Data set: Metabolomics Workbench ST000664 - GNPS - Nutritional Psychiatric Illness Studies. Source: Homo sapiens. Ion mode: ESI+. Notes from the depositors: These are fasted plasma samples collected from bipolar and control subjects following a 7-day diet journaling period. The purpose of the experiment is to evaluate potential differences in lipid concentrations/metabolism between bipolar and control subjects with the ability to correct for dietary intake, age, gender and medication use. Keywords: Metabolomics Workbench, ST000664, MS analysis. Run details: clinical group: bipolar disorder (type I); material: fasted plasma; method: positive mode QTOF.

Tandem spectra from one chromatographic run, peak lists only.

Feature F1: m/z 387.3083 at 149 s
|| Product m/z || I(rel) ||
|| 55.060 || 21 ||
|| 57.034 || 21 ||
|| 59.060 || 28 ||
|| 75.047 || 84 ||
|| 105.072 || 28 ||
|| 109.098 || 19 ||
|| 123.117 || 41 ||
|| 131.071 || 116 ||
|| 193.026 || 51 ||
|| 195.039 || 65 ||
|| 239.237 || 43 ||
|| 327.227 || 1000 ||
|| 328.321 || 275 ||
|| 329.328 || 173 ||
|| 343.096 || 86 ||
|| 345.183 || 69 ||
|| 346.172 || 34 ||
|| 387.312 || 883 ||

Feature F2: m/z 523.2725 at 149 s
|| Product m/z || I(rel) ||
|| 59.062 || 229 ||
|| 184.070 || 80 ||
|| 185.078 || 47 ||
|| 235.151 || 85 ||
|| 328.313 || 138 ||
|| 329.320 || 421 ||
|| 331.136 || 38 ||
|| 357.279 || 39 ||
|| 403.210 || 420 ||
|| 404.216 || 56 ||
|| 463.121 || 90 ||
|| 463.218 || 60 ||
|| 505.432 || 117 ||
|| 523.269 || 1000 ||

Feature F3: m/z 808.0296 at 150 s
|| Product m/z || I(rel) ||
|| 104.104 || 40 ||
|| 487.277 || 368 ||
|| 524.370 || 51 ||
|| 525.317 || 25 ||
|| 544.620 || 67 ||
|| 546.352 || 1000 ||
|| 547.354 || 71 ||
|| 554.979 || 10 ||
|| 808.037 || 292 ||

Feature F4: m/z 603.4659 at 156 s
|| Product m/z || I(rel) ||
|| 59.063 || 27 ||
|| 321.210 || 1000 ||
|| 339.222 || 150 ||
|| 395.173 || 12 ||
|| 542.227 || 15 ||
|| 543.239 || 23 ||
|| 603.464 || 792 ||

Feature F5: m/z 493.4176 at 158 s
|| Product m/z || I(rel) ||
|| 59.063 || 166 ||
|| 195.037 || 19 ||
|| 238.996 || 18 ||
|| 251.051 || 53 ||
|| 252.048 || 12 ||
|| 307.111 || 34 ||
|| 308.113 || 29 ||
|| 353.268 || 16 ||
|| 363.172 || 41 ||
|| 364.177 || 99 ||
|| 370.016 || 27 ||
|| 419.233 || 20 ||
|| 420.237 || 60 ||
|| 433.018 || 18 ||
|| 433.244 || 40 ||
|| 476.300 || 169 ||
|| 476.381 || 34 ||
|| 493.421 || 1000 ||

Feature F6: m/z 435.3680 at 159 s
|| Product m/z || I(rel) ||
|| 59.065 || 21 ||
|| 89.062 || 214 ||
|| 133.085 || 186 ||
|| 195.033 || 281 ||
|| 239.153 || 415 ||
|| 301.210 || 140 ||
|| 314.988 || 143 ||
|| 336.176 || 148 ||
|| 353.281 || 151 ||
|| 399.327 || 268 ||
|| 417.306 || 164 ||
|| 417.333 || 384 ||
|| 435.365 || 1000 ||

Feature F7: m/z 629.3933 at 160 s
|| Product m/z || I(rel) ||
|| 89.069 || 229 ||
|| 116.969 || 107 ||
|| 133.087 || 121 ||
|| 195.035 || 1000 ||
|| 268.305 || 265 ||
|| 269.304 || 200 ||
|| 415.256 || 55 ||
|| 416.247 || 110 ||
|| 430.107 || 75 ||
|| 517.265 || 82 ||
|| 517.286 || 572 ||
|| 519.277 || 307 ||
|| 547.359 || 252 ||
|| 629.392 || 715 ||

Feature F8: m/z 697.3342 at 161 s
|| Product m/z || I(rel) ||
|| 59.063 || 123 ||
|| 60.065 || 19 ||
|| 337.023 || 16 ||
|| 393.086 || 22 ||
|| 469.119 || 15 ||
|| 525.178 || 74 ||
|| 581.241 || 362 ||
|| 582.242 || 20 ||
|| 637.305 || 1000 ||
|| 638.310 || 68 ||
|| 659.289 || 29 ||

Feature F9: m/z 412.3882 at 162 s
|| Product m/z || I(rel) ||
|| 59.063 || 540 ||
|| 100.109 || 23 ||
|| 149.022 || 37 ||
|| 217.015 || 50 ||
|| 218.019 || 73 ||
|| 232.985 || 58 ||
|| 353.254 || 111 ||
|| 353.273 || 224 ||
|| 377.339 || 59 ||
|| 395.288 || 30 ||
|| 412.389 || 1000 ||

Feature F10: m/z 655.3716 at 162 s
|| Product m/z || I(rel) ||
|| 337.024 || 34 ||
|| 338.027 || 20 ||
|| 393.086 || 35 ||
|| 394.089 || 32 ||
|| 469.117 || 15 ||
|| 470.120 || 24 ||
|| 525.179 || 62 ||
|| 526.183 || 133 ||
|| 581.242 || 136 ||
|| 582.244 || 409 ||
|| 636.258 || 14 ||
|| 637.304 || 68 ||
|| 638.306 || 1000 ||
|| 639.315 || 25 ||

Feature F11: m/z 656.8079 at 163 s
|| Product m/z || I(rel) ||
|| 337.024 || 31 ||
|| 393.091 || 26 ||
|| 394.093 || 24 ||
|| 395.094 || 21 ||
|| 471.132 || 21 ||
|| 525.182 || 57 ||
|| 526.182 || 68 ||
|| 527.188 || 92 ||
|| 581.242 || 191 ||
|| 582.245 || 149 ||
|| 583.249 || 425 ||
|| 584.256 || 77 ||
|| 637.303 || 485 ||
|| 638.308 || 67 ||
|| 639.311 || 1000 ||
|| 640.313 || 275 ||
|| 654.327 || 56 ||
|| 656.810 || 93 ||

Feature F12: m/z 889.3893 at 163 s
|| Product m/z || I(rel) ||
|| 59.063 || 68 ||
|| 116.969 || 19 ||
|| 195.036 || 291 ||
|| 253.090 || 1000 ||
|| 695.358 || 241 ||
|| 723.478 || 11 ||
|| 831.321 || 12 ||
|| 889.385 || 228 ||

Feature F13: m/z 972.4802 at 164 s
|| Product m/z || I(rel) ||
|| 525.180 || 17 ||
|| 581.242 || 163 ||
|| 637.305 || 1000 ||
|| 638.309 || 20 ||
|| 654.333 || 262 ||
|| 972.480 || 177 ||

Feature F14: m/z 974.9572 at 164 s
|| Product m/z || I(rel) ||
|| 525.180 || 37 ||
|| 581.243 || 157 ||
|| 582.248 || 14 ||
|| 583.248 || 16 ||
|| 584.245 || 13 ||
|| 637.303 || 1000 ||
|| 638.304 || 116 ||
|| 639.317 || 77 ||
|| 640.315 || 50 ||
|| 644.320 || 21 ||
|| 654.331 || 157 ||
|| 655.338 || 40 ||
|| 656.340 || 30 ||
|| 659.287 || 712 ||
|| 660.292 || 18 ||
|| 966.436 || 16 ||
|| 966.463 || 10 ||
|| 974.959 || 523 ||

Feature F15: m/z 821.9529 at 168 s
|| Product m/z || I(rel) ||
|| 353.262 || 59 ||
|| 491.330 || 15 ||
|| 525.170 || 40 ||
|| 581.224 || 30 ||
|| 581.251 || 105 ||
|| 637.304 || 845 ||
|| 638.312 || 21 ||
|| 648.298 || 41 ||
|| 654.331 || 152 ||
|| 654.369 || 12 ||
|| 656.808 || 233 ||
|| 657.312 || 14 ||
|| 659.287 || 1000 ||
|| 660.301 || 23 ||

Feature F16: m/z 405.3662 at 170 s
|| Product m/z || I(rel) ||
|| 59.063 || 434 ||
|| 59.077 || 78 ||
|| 116.971 || 31 ||
|| 195.034 || 152 ||
|| 195.043 || 102 ||
|| 370.284 || 56 ||
|| 387.327 || 57 ||
|| 405.363 || 1000 ||

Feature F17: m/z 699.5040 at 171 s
|| Product m/z || I(rel) ||
|| 295.193 || 359 ||
|| 313.191 || 21 ||
|| 313.208 || 65 ||
|| 331.215 || 11 ||
|| 351.223 || 19 ||
|| 369.236 || 207 ||
|| 369.295 || 50 ||
|| 387.241 || 278 ||
|| 405.243 || 44 ||
|| 429.230 || 19 ||
|| 429.254 || 29 ||
|| 461.282 || 39 ||
|| 551.428 || 61 ||
|| 583.251 || 24 ||
|| 607.462 || 323 ||
|| 625.465 || 374 ||
|| 639.492 || 196 ||
|| 699.514 || 1000 ||

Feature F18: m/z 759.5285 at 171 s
|| Product m/z || I(rel) ||
|| 184.071 || 19 ||
|| 295.194 || 291 ||
|| 313.202 || 70 ||
|| 369.230 || 132 ||
|| 387.244 || 80 ||
|| 411.247 || 9 ||
|| 429.185 || 12 ||
|| 429.251 || 886 ||
|| 447.263 || 43 ||
|| 461.267 || 18 ||
|| 607.460 || 79 ||
|| 625.468 || 96 ||
|| 699.511 || 294 ||
|| 759.521 || 1000 ||

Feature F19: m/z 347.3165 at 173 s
|| Product m/z || I(rel) ||
|| 59.063 || 139 ||
|| 75.028 || 146 ||
|| 89.058 || 98 ||
|| 151.098 || 318 ||
|| 153.097 || 64 ||
|| 174.127 || 102 ||
|| 193.120 || 36 ||
|| 195.037 || 253 ||
|| 195.053 || 72 ||
|| 237.076 || 332 ||
|| 264.005 || 84 ||
|| 286.214 || 175 ||
|| 287.219 || 1000 ||
|| 329.276 || 375 ||
|| 347.320 || 385 ||

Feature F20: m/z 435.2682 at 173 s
|| Product m/z || I(rel) ||
|| 59.062 || 11 ||
|| 104.993 || 76 ||
|| 195.037 || 48 ||
|| 253.088 || 22 ||
|| 301.208 || 83 ||
|| 314.981 || 35 ||
|| 353.267 || 1000 ||
|| 375.023 || 21 ||
|| 375.248 || 178 ||
|| 417.342 || 14 ||
|| 435.269 || 304 ||

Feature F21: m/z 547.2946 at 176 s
|| Product m/z || I(rel) ||
|| 59.060 || 23 ||
|| 195.032 || 73 ||
|| 217.019 || 1000 ||
|| 295.193 || 56 ||
|| 353.266 || 208 ||
|| 427.015 || 276 ||
|| 427.201 || 20 ||
|| 429.250 || 101 ||
|| 485.151 || 22 ||
|| 485.225 || 65 ||
|| 487.034 || 172 ||
|| 487.255 || 65 ||
|| 488.279 || 180 ||
|| 488.302 || 65 ||

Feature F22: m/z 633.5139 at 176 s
|| Product m/z || I(rel) ||
|| 59.062 || 132 ||
|| 101.112 || 8 ||
|| 116.965 || 12 ||
|| 195.036 || 129 ||
|| 353.197 || 63 ||
|| 372.094 || 22 ||
|| 489.261 || 17 ||
|| 529.301 || 27 ||
|| 533.286 || 9 ||
|| 534.266 || 18 ||
|| 534.288 || 15 ||
|| 548.349 || 63 ||
|| 571.174 || 18 ||
|| 571.272 || 18 ||
|| 616.172 || 29 ||
|| 633.520 || 1000 ||

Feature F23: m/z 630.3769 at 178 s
|| Product m/z || I(rel) ||
|| 100.112 || 211 ||
|| 119.085 || 124 ||
|| 133.065 || 25 ||
|| 235.149 || 26 ||
|| 263.124 || 51 ||
|| 343.018 || 41 ||
|| 355.069 || 76 ||
|| 356.072 || 41 ||
|| 357.068 || 74 ||
|| 371.098 || 80 ||
|| 372.098 || 47 ||
|| 373.100 || 76 ||
|| 397.198 || 95 ||
|| 411.179 || 45 ||
|| 447.121 || 64 ||
|| 526.270 || 35 ||
|| 531.272 || 798 ||
|| 630.374 || 1000 ||

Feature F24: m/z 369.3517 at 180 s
|| Product m/z || I(rel) ||
|| 95.082 || 25 ||
|| 107.083 || 27 ||
|| 109.099 || 68 ||
|| 123.110 || 43 ||
|| 135.114 || 60 ||
|| 136.130 || 61 ||
|| 147.117 || 142 ||
|| 221.004 || 19 ||
|| 295.188 || 22 ||
|| 295.197 || 153 ||
|| 313.205 || 69 ||
|| 324.322 || 70 ||
|| 327.083 || 188 ||
|| 352.206 || 98 ||
|| 369.349 || 1000 ||

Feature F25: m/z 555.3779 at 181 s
|| Product m/z || I(rel) ||
|| 59.062 || 91 ||
|| 207.034 || 106 ||
|| 208.033 || 75 ||
|| 223.065 || 229 ||
|| 224.064 || 147 ||
|| 267.001 || 159 ||
|| 267.998 || 130 ||
|| 281.045 || 125 ||
|| 282.050 || 151 ||
|| 355.070 || 271 ||
|| 356.070 || 674 ||
|| 371.105 || 346 ||
|| 372.102 || 1000 ||
|| 421.184 || 108 ||
|| 520.153 || 97 ||
|| 538.161 || 107 ||
|| 538.434 || 74 ||
|| 555.378 || 666 ||

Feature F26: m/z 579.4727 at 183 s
|| Product m/z || I(rel) ||
|| 59.063 || 90 ||
|| 69.072 || 13 ||
|| 81.067 || 12 ||
|| 83.091 || 14 ||
|| 111.119 || 16 ||
|| 125.132 || 13 ||
|| 135.118 || 9 ||
|| 163.148 || 20 ||
|| 195.038 || 32 ||
|| 281.236 || 13 ||
|| 324.323 || 257 ||
|| 385.378 || 245 ||
|| 445.177 || 24 ||
|| 507.439 || 35 ||
|| 525.466 || 88 ||
|| 543.481 || 99 ||
|| 561.493 || 282 ||
|| 579.475 || 1000 ||

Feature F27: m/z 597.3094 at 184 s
|| Product m/z || I(rel) ||
|| 59.063 || 161 ||
|| 263.237 || 26 ||
|| 281.250 || 53 ||
|| 299.263 || 20 ||
|| 317.265 || 36 ||
|| 404.361 || 14 ||
|| 499.393 || 28 ||
|| 535.211 || 16 ||
|| 537.218 || 17 ||
|| 537.283 || 13 ||
|| 537.319 || 13 ||
|| 544.478 || 29 ||
|| 561.470 || 17 ||
|| 562.494 || 110 ||
|| 579.490 || 67 ||
|| 579.522 || 17 ||
|| 580.490 || 17 ||
|| 597.311 || 1000 ||

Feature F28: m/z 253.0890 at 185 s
|| Product m/z || I(rel) ||
|| 59.063 || 359 ||
|| 88.937 || 18 ||
|| 114.953 || 29 ||
|| 116.968 || 615 ||
|| 134.978 || 52 ||
|| 152.988 || 22 ||
|| 195.037 || 1000 ||
|| 253.091 || 99 ||

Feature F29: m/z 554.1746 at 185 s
|| Product m/z || I(rel) ||
|| 73.049 || 31 ||
|| 207.031 || 106 ||
|| 223.064 || 335 ||
|| 265.016 || 18 ||
|| 267.003 || 173 ||
|| 281.050 || 248 ||
|| 285.004 || 33 ||
|| 297.081 || 70 ||
|| 299.063 || 31 ||
|| 341.013 || 39 ||
|| 355.069 || 762 ||
|| 371.101 || 1000 ||
|| 420.181 || 27 ||
|| 429.091 || 21 ||
|| 445.121 || 60 ||
|| 519.135 || 85 ||
|| 537.155 || 69 ||
|| 554.173 || 171 ||

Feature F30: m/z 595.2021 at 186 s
|| Product m/z || I(rel) ||
|| 59.062 || 482 ||
|| 95.089 || 36 ||
|| 239.000 || 109 ||
|| 279.234 || 49 ||
|| 280.230 || 24 ||
|| 392.357 || 29 ||
|| 401.197 || 185 ||
|| 457.344 || 62 ||
|| 488.068 || 188 ||
|| 541.442 || 68 ||
|| 554.246 || 34 ||
|| 559.236 || 52 ||
|| 559.465 || 35 ||
|| 560.475 || 1000 ||
|| 577.479 || 181 ||
|| 577.526 || 105 ||
|| 578.481 || 366 ||
|| 595.205 || 855 ||

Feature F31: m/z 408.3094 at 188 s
|| Product m/z || I(rel) ||
|| 81.019 || 138 ||
|| 149.023 || 636 ||
|| 150.089 || 78 ||
|| 164.105 || 52 ||
|| 167.031 || 75 ||
|| 178.123 || 61 ||
|| 195.121 || 143 ||
|| 206.150 || 91 ||
|| 220.166 || 77 ||
|| 221.174 || 697 ||
|| 222.185 || 70 ||
|| 250.177 || 1000 ||
|| 266.173 || 368 ||
|| 362.303 || 226 ||
|| 391.285 || 332 ||
|| 391.340 || 172 ||
|| 406.290 || 199 ||
|| 408.307 || 711 ||

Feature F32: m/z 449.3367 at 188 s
|| Product m/z || I(rel) ||
|| 59.063 || 1000 ||
|| 81.068 || 22 ||
|| 195.027 || 43 ||
|| 195.035 || 78 ||
|| 215.900 || 18 ||
|| 238.952 || 38 ||
|| 254.997 || 59 ||
|| 255.101 || 39 ||
|| 367.283 || 59 ||
|| 414.325 || 25 ||
|| 432.328 || 64 ||
|| 449.336 || 836 ||

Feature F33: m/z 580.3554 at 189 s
|| Product m/z || I(rel) ||
|| 116.968 || 93 ||
|| 134.980 || 35 ||
|| 152.987 || 24 ||
|| 195.035 || 1000 ||
|| 386.378 || 24 ||
|| 522.364 || 16 ||
|| 562.489 || 78 ||
|| 563.468 || 22 ||
|| 580.348 || 184 ||

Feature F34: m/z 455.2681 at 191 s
|| Product m/z || I(rel) ||
|| 59.062 || 26 ||
|| 98.976 || 12 ||
|| 303.250 || 21 ||
|| 321.210 || 1000 ||
|| 339.222 || 119 ||
|| 381.178 || 12 ||
|| 395.245 || 180 ||
|| 395.272 || 12 ||
|| 397.317 || 18 ||
|| 414.271 || 12 ||
|| 455.266 || 449 ||

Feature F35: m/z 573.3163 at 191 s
|| Product m/z || I(rel) ||
|| 119.089 || 104 ||
|| 133.064 || 54 ||
|| 133.101 || 140 ||
|| 159.118 || 20 ||
|| 161.131 || 543 ||
|| 175.112 || 57 ||
|| 195.036 || 160 ||
|| 217.017 || 364 ||
|| 305.168 || 54 ||
|| 379.258 || 46 ||
|| 379.273 || 15 ||
|| 379.299 || 23 ||
|| 387.322 || 31 ||
|| 397.196 || 16 ||
|| 513.204 || 35 ||
|| 556.432 || 37 ||
|| 573.319 || 1000 ||

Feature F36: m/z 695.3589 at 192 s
|| Product m/z || I(rel) ||
|| 59.063 || 97 ||
|| 217.024 || 30 ||
|| 351.308 || 31 ||
|| 355.222 || 12 ||
|| 411.048 || 43 ||
|| 430.366 || 13 ||
|| 501.382 || 19 ||
|| 580.532 || 337 ||
|| 635.413 || 9 ||
|| 635.457 || 107 ||
|| 695.360 || 1000 ||

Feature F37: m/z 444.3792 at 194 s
|| Product m/z || I(rel) ||
|| 59.063 || 261 ||
|| 100.113 || 287 ||
|| 309.213 || 203 ||
|| 310.214 || 624 ||
|| 311.289 || 58 ||
|| 323.225 || 213 ||
|| 324.230 || 1000 ||
|| 327.216 || 35 ||
|| 328.221 || 85 ||
|| 328.238 || 27 ||
|| 341.239 || 73 ||
|| 342.242 || 194 ||
|| 381.372 || 44 ||
|| 384.254 || 375 ||
|| 401.349 || 37 ||
|| 402.259 || 58 ||
|| 427.326 || 34 ||
|| 444.384 || 604 ||

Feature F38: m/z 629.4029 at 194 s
|| Product m/z || I(rel) ||
|| 199.021 || 48 ||
|| 223.063 || 32 ||
|| 224.065 || 19 ||
|| 267.001 || 14 ||
|| 281.048 || 20 ||
|| 282.048 || 18 ||
|| 298.080 || 14 ||
|| 341.016 || 20 ||
|| 345.213 || 28 ||
|| 355.070 || 60 ||
|| 356.072 || 81 ||
|| 371.099 || 80 ||
|| 372.104 || 105 ||
|| 429.089 || 15 ||
|| 446.126 || 29 ||
|| 453.369 || 34 ||
|| 612.174 || 19 ||
|| 629.401 || 1000 ||

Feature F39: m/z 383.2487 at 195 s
|| Product m/z || I(rel) ||
|| 309.227 || 17 ||
|| 323.225 || 1000 ||
|| 324.232 || 60 ||
|| 324.345 || 11 ||
|| 341.237 || 149 ||
|| 342.241 || 17 ||
|| 383.248 || 180 ||

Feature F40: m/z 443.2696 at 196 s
|| Product m/z || I(rel) ||
|| 98.976 || 17 ||
|| 309.209 || 429 ||
|| 322.198 || 42 ||
|| 323.226 || 1000 ||
|| 324.232 || 37 ||
|| 327.220 || 76 ||
|| 341.239 || 176 ||
|| 383.247 || 306 ||
|| 401.255 || 12 ||
|| 443.268 || 422 ||

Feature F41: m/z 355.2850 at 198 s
|| Product m/z || I(rel) ||
|| 59.062 || 52 ||
|| 67.057 || 22 ||
|| 95.086 || 26 ||
|| 101.102 || 27 ||
|| 103.073 || 21 ||
|| 274.260 || 22 ||
|| 338.341 || 50 ||
|| 355.289 || 1000 ||

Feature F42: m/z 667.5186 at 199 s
|| Product m/z || I(rel) ||
|| 217.014 || 12 ||
|| 309.208 || 190 ||
|| 323.226 || 556 ||
|| 324.234 || 6 ||
|| 327.222 || 35 ||
|| 341.238 || 146 ||
|| 382.271 || 6 ||
|| 383.242 || 67 ||
|| 383.257 || 24 ||
|| 607.498 || 532 ||
|| 631.422 || 18 ||
|| 667.518 || 1000 ||

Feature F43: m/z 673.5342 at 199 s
|| Product m/z || I(rel) ||
|| 195.036 || 21 ||
|| 329.242 || 1000 ||
|| 367.280 || 183 ||
|| 389.262 || 98 ||
|| 519.988 || 14 ||
|| 548.019 || 22 ||
|| 548.064 || 19 ||
|| 590.097 || 12 ||
|| 613.413 || 12 ||
|| 613.487 || 47 ||
|| 631.523 || 16 ||
|| 673.531 || 619 ||

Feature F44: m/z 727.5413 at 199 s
|| Product m/z || I(rel) ||
|| 309.211 || 131 ||
|| 323.226 || 242 ||
|| 327.214 || 29 ||
|| 341.235 || 57 ||
|| 382.253 || 10 ||
|| 383.248 || 120 ||
|| 441.984 || 18 ||
|| 442.002 || 12 ||
|| 443.267 || 253 ||
|| 607.499 || 258 ||
|| 625.512 || 25 ||
|| 667.517 || 1000 ||
|| 668.516 || 27 ||
|| 685.533 || 22 ||
|| 689.506 || 13 ||
|| 727.536 || 91 ||

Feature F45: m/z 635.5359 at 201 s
|| Product m/z || I(rel) ||
|| 59.063 || 75 ||
|| 217.016 || 19 ||
|| 232.979 || 20 ||
|| 293.001 || 31 ||
|| 329.241 || 158 ||
|| 351.053 || 11 ||
|| 351.292 || 9 ||
|| 351.319 || 13 ||
|| 355.212 || 20 ||
|| 383.303 || 16 ||
|| 441.977 || 33 ||
|| 517.253 || 146 ||
|| 535.264 || 21 ||
|| 575.293 || 34 ||
|| 575.323 || 9 ||
|| 617.433 || 14 ||
|| 633.464 || 12 ||
|| 635.526 || 1000 ||

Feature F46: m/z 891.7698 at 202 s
|| Product m/z || I(rel) ||
|| 184.074 || 41 ||
|| 217.008 || 25 ||
|| 323.225 || 615 ||
|| 341.239 || 167 ||
|| 413.260 || 92 ||
|| 506.427 || 29 ||
|| 547.169 || 40 ||
|| 547.323 || 174 ||
|| 563.254 || 41 ||
|| 607.495 || 1000 ||
|| 613.242 || 32 ||
|| 625.506 || 205 ||
|| 787.502 || 187 ||
|| 795.494 || 49 ||
|| 831.432 || 56 ||
|| 831.476 || 50 ||
|| 831.544 || 50 ||
|| 891.770 || 652 ||

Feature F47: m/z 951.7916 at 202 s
|| Product m/z || I(rel) ||
|| 309.220 || 24 ||
|| 323.227 || 90 ||
|| 327.229 || 32 ||
|| 341.236 || 14 ||
|| 383.255 || 21 ||
|| 607.313 || 15 ||
|| 607.463 || 11 ||
|| 607.488 || 126 ||
|| 607.522 || 37 ||
|| 666.320 || 34 ||
|| 667.318 || 28 ||
|| 667.517 || 1000 ||
|| 685.534 || 43 ||
|| 685.545 || 16 ||
|| 891.741 || 52 ||
|| 891.773 || 50 ||
|| 891.846 || 11 ||
|| 951.784 || 232 ||

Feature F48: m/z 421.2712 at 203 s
|| Product m/z || I(rel) ||
|| 59.062 || 247 ||
|| 113.003 || 222 ||
|| 169.026 || 1000 ||
|| 198.958 || 181 ||
|| 217.017 || 47 ||
|| 256.967 || 155 ||
|| 257.005 || 438 ||
|| 300.995 || 335 ||
|| 326.025 || 58 ||
|| 338.956 || 414 ||

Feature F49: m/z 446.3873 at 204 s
|| Product m/z || I(rel) ||
|| 59.062 || 551 ||
|| 60.065 || 178 ||
|| 83.087 || 48 ||
|| 125.134 || 39 ||
|| 281.252 || 68 ||
|| 309.214 || 158 ||
|| 323.229 || 63 ||
|| 326.231 || 126 ||
|| 327.219 || 110 ||
|| 386.049 || 34 ||
|| 405.214 || 88 ||
|| 405.245 || 58 ||
|| 411.344 || 300 ||
|| 411.371 || 118 ||
|| 429.272 || 54 ||
|| 429.365 || 120 ||
|| 429.398 || 54 ||
|| 446.384 || 1000 ||

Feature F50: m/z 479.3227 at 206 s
|| Product m/z || I(rel) ||
|| 59.063 || 442 ||
|| 116.972 || 12 ||
|| 195.036 || 118 ||
|| 196.049 || 15 ||
|| 285.174 || 12 ||
|| 314.979 || 75 ||
|| 323.221 || 68 ||
|| 338.195 || 7 ||
|| 341.226 || 33 ||
|| 344.315 || 13 ||
|| 416.978 || 29 ||
|| 418.994 || 22 ||
|| 443.356 || 8 ||
|| 443.381 || 38 ||
|| 444.324 || 53 ||
|| 461.341 || 31 ||
|| 461.385 || 122 ||
|| 479.320 || 1000 ||

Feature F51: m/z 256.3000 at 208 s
|| Product m/z || I(rel) ||
|| 57.072 || 16 ||
|| 59.052 || 24 ||
|| 85.105 || 12 ||
|| 89.059 || 14 ||
|| 105.034 || 88 ||
|| 113.951 || 17 ||
|| 117.971 || 8 ||
|| 119.088 || 9 ||
|| 133.085 || 15 ||
|| 154.975 || 31 ||
|| 163.075 || 232 ||
|| 195.037 || 10 ||
|| 196.035 || 11 ||
|| 196.923 || 14 ||
|| 221.156 || 12 ||
|| 239.127 || 61 ||
|| 239.146 || 126 ||
|| 256.300 || 1000 ||

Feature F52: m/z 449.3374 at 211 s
|| Product m/z || I(rel) ||
|| 59.063 || 915 ||
|| 195.035 || 43 ||
|| 195.043 || 13 ||
|| 238.948 || 14 ||
|| 255.011 || 15 ||
|| 356.073 || 26 ||
|| 414.327 || 142 ||
|| 432.322 || 101 ||
|| 432.340 || 101 ||
|| 449.338 || 1000 ||

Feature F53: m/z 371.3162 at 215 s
|| Product m/z || I(rel) ||
|| 59.063 || 214 ||
|| 116.968 || 462 ||
|| 118.984 || 22 ||
|| 129.055 || 30 ||
|| 134.978 || 52 ||
|| 159.016 || 23 ||
|| 161.028 || 17 ||
|| 184.854 || 44 ||
|| 192.898 || 15 ||
|| 195.036 || 1000 ||
|| 268.264 || 34 ||
|| 268.950 || 88 ||
|| 293.005 || 21 ||
|| 295.002 || 33 ||
|| 309.278 || 63 ||
|| 310.998 || 118 ||
|| 329.009 || 211 ||
|| 353.043 || 77 ||

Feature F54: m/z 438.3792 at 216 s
|| Product m/z || I(rel) ||
|| 59.063 || 202 ||
|| 60.064 || 107 ||
|| 89.059 || 102 ||
|| 133.089 || 259 ||
|| 149.025 || 17 ||
|| 169.020 || 135 ||
|| 177.116 || 55 ||
|| 232.982 || 42 ||
|| 239.150 || 1000 ||
|| 259.237 || 67 ||
|| 323.229 || 224 ||
|| 365.321 || 27 ||
|| 385.322 || 109 ||
|| 403.367 || 139 ||
|| 421.259 || 171 ||
|| 421.342 || 632 ||
|| 421.368 || 398 ||
|| 438.375 || 871 ||

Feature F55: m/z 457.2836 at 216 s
|| Product m/z || I(rel) ||
|| 112.989 || 11 ||
|| 232.985 || 16 ||
|| 323.225 || 1000 ||
|| 341.235 || 164 ||
|| 367.263 || 12 ||
|| 379.251 || 21 ||
|| 396.986 || 27 ||
|| 397.261 || 122 ||
|| 415.274 || 25 ||
|| 439.267 || 15 ||
|| 457.281 || 899 ||

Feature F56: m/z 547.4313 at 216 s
|| Product m/z || I(rel) ||
|| 59.063 || 448 ||
|| 188.990 || 265 ||
|| 195.035 || 225 ||
|| 250.999 || 170 ||
|| 381.300 || 126 ||
|| 427.013 || 1000 ||
|| 487.036 || 284 ||

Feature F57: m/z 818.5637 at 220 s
|| Product m/z || I(rel) ||
|| 323.226 || 127 ||
|| 341.249 || 20 ||
|| 397.257 || 54 ||
|| 458.286 || 20 ||
|| 459.292 || 35 ||
|| 460.257 || 745 ||
|| 478.270 || 15 ||
|| 664.536 || 55 ||
|| 681.557 || 20 ||
|| 682.550 || 44 ||
|| 755.568 || 14 ||
|| 755.599 || 26 ||
|| 756.570 || 97 ||
|| 756.602 || 54 ||
|| 758.574 || 21 ||
|| 760.605 || 32 ||
|| 800.542 || 23 ||
|| 818.567 || 1000 ||

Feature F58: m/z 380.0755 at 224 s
|| Product m/z || I(rel) ||
|| 57.073 || 88 ||
|| 95.087 || 91 ||
|| 149.026 || 85 ||
|| 150.028 || 142 ||
|| 195.121 || 195 ||
|| 251.044 || 258 ||
|| 264.278 || 315 ||
|| 267.275 || 114 ||
|| 268.259 || 114 ||
|| 269.272 || 114 ||
|| 271.290 || 77 ||
|| 344.315 || 718 ||
|| 345.279 || 86 ||
|| 345.315 || 1000 ||
|| 362.330 || 221 ||
|| 362.339 || 88 ||
|| 363.330 || 974 ||

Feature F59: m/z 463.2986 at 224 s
|| Product m/z || I(rel) ||
|| 59.063 || 11 ||
|| 104.992 || 105 ||
|| 208.032 || 11 ||
|| 324.231 || 18 ||
|| 329.245 || 101 ||
|| 342.023 || 42 ||
|| 381.299 || 1000 ||
|| 403.278 || 218 ||
|| 404.359 || 15 ||
|| 428.174 || 46 ||
|| 428.341 || 10 ||
|| 445.356 || 56 ||
|| 446.121 || 64 ||
|| 463.297 || 370 ||

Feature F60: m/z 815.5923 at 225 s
|| Product m/z || I(rel) ||
|| 323.226 || 236 ||
|| 341.237 || 47 ||
|| 397.263 || 100 ||
|| 415.275 || 66 ||
|| 457.284 || 1000 ||
|| 475.297 || 21 ||
|| 489.309 || 13 ||
|| 663.524 || 93 ||
|| 681.533 || 108 ||
|| 755.573 || 410 ||
|| 815.592 || 875 ||
